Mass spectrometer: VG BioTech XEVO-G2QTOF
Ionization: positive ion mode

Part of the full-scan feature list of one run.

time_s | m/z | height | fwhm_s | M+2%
59 | 268.101 | 4.1e2 | 1 | -
59 | 523.188 | 8.8e2 | 2 | -
59 | 115.039 | 6.7e2 | 1 | -
59 | 146.062 | 4.9e2 | 3 | -
59 | 246.062 | 4.5e2 | 1 | -
59 | 129.062 | 4.2e2 | 2 | -
59 | 344.081 | 9.5e2 | 1 | -
59 | 128.071 | 8.1e2 | 3 | -
59 | 555.127 | 6.9e2 | 1 | -
59 | 87.027 | 4.6e2 | 2 | -
59 | 423.103 | 3.9e2 | 1 | -
59 | 289.091 | 1.0e3 | 1 | -
59 | 174.039 | 4.0e2 | 4 | -
59 | 275.996 | 3.9e2 | 1 | -
60 | 487.169 | 5.3e2 | 1 | -
60 | 301.112 | 3.8e2 | 2 | -
60 | 219.098 | 9.9e2 | 3 | -
60 | 204.087 | 6.9e2 | 3 | -
60 | 476.006 | 6.8e2 | 1 | -
60 | 130.032 | 6.8e2 | 3 | -
60 | 129.057 | 5.1e2 | 1 | -
60 | 441.100 | 9.3e2 | 2 | -
60 | 177.039 | 5.2e2 | 3 | -
60 | 146.051 | 4.4e2 | 3 | -
60 | 723.201 | 4.2e2 | 1 | -
60 | 263.095 | 9.2e2 | 1 | -
60 | 622.254 | 8.1e2 | 2 | -
60 | 174.042 | 5.5e2 | 2 | -
60 | 280.140 | 4.5e2 | 2 | -
60 | 555.141 | 1.1e3 | 1 | -
60 | 174.076 | 8.4e2 | 1 | -
60 | 220.084 | 5.2e2 | 2 | -
60 | 664.112 | 5.0e2 | 2 | -
60 | 129.018 | 4.3e2 | 1 | -
60 | 250.013 | 4.1e2 | 1 | -
60 | 476.013 | 9.3e2 | 3 | -
60 | 117.076 | 9.1e2 | 1 | -
60 | 268.105 | 6.4e2 | 3 | -
60 | 69.035 | 5.2e2 | 1 | -
60 | 543.142 | 4.6e2 | 1 | -
60 | 462.216 | 4.2e2 | 1 | -
60 | 225.017 | 4.2e2 | 2 | -
60 | 783.211 | 4.0e2 | 1 | -
60 | 329.138 | 9.4e2 | 1 | -
61 | 555.135 | 1.2e3 | 1 | -
61 | 182.034 | 7.2e2 | 1 | -
61 | 365.107 | 6.5e2 | 3 | -
61 | 289.091 | 4.2e2 | 1 | -
61 | 834.095 | 4.0e2 | 1 | -
61 | 555.155 | 5.6e2 | 1 | -
61 | 313.152 | 4.1e2 | 1 | -
61 | 250.017 | 6.6e2 | 1 | -
61 | 299.114 | 4.8e2 | 1 | -
61 | 98.984 | 5.5e2 | 2 | -
61 | 173.140 | 4.3e2 | 2 | -
61 | 241.151 | 4.0e2 | 1 | -
61 | 189.040 | 6.0e2 | 2 | -
61 | 235.093 | 4.3e2 | 2 | -
61 | 613.161 | 7.5e2 | 1 | -
61 | 214.060 | 4.0e2 | 1 | -
61 | 198.065 | 6.0e2 | 1 | -
61 | 213.122 | 4.5e2 | 2 | -
62 | 213.065 | 4.3e2 | 1 | -
62 | 438.068 | 4.0e2 | 1 | -
62 | 299.119 | 5.5e2 | 1 | -
62 | 348.074 | 5.5e2 | 1 | -
62 | 307.089 | 6.7e2 | 1 | -
62 | 148.062 | 7.3e2 | 3 | -
62 | 461.203 | 6.7e2 | 2 | -
62 | 359.100 | 6.5e2 | 1 | -
62 | 311.132 | 6.5e2 | 1 | -
62 | 277.974 | 5.2e2 | 4 | -
62 | 258.108 | 4.4e2 | 2 | -
63 | 275.995 | 3.9e2 | 1 | -
63 | 146.052 | 3.9e2 | 1 | -
63 | 198.062 | 5.2e2 | 1 | -
63 | 396.062 | 6.4e2 | 2 | -
65 | 383.077 | 6.4e2 | 3 | -
65 | 279.047 | 9.1e2 | 2 | -
65 | 365.106 | 6.5e2 | 2 | -
65 | 325.111 | 1.1e3 | 2 | -
65 | 148.058 | 4.6e2 | 2 | -
65 | 175.115 | 6.2e2 | 2 | -
65 | 307.082 | 4.4e2 | 3 | -
65 | 396.045 | 1.0e3 | 1 | -
65 | 175.026 | 6.2e2 | 2 | -
65 | 279.052 | 5.6e2 | 1 | -
66 | 175.023 | 5.6e2 | 1 | -
66 | 198.045 | 5.1e2 | 3 | -
66 | 148.060 | 4.0e2 | 2 | -
66 | 396.051 | 6.8e2 | 1 | -
66 | 175.116 | 5.1e2 | 1 | -
66 | 128.052 | 4.6e2 | 1 | -
66 | 365.100 | 4.1e2 | 1 | -
67 | 197.046 | 4.2e2 | 1 | -
67 | 382.076 | 4.8e2 | 1 | -
67 | 279.045 | 4.2e2 | 2 | -
67 | 198.041 | 5.1e2 | 2 | -
67 | 235.097 | 4.1e2 | 2 | -
67 | 396.043 | 5.8e2 | 1 | -
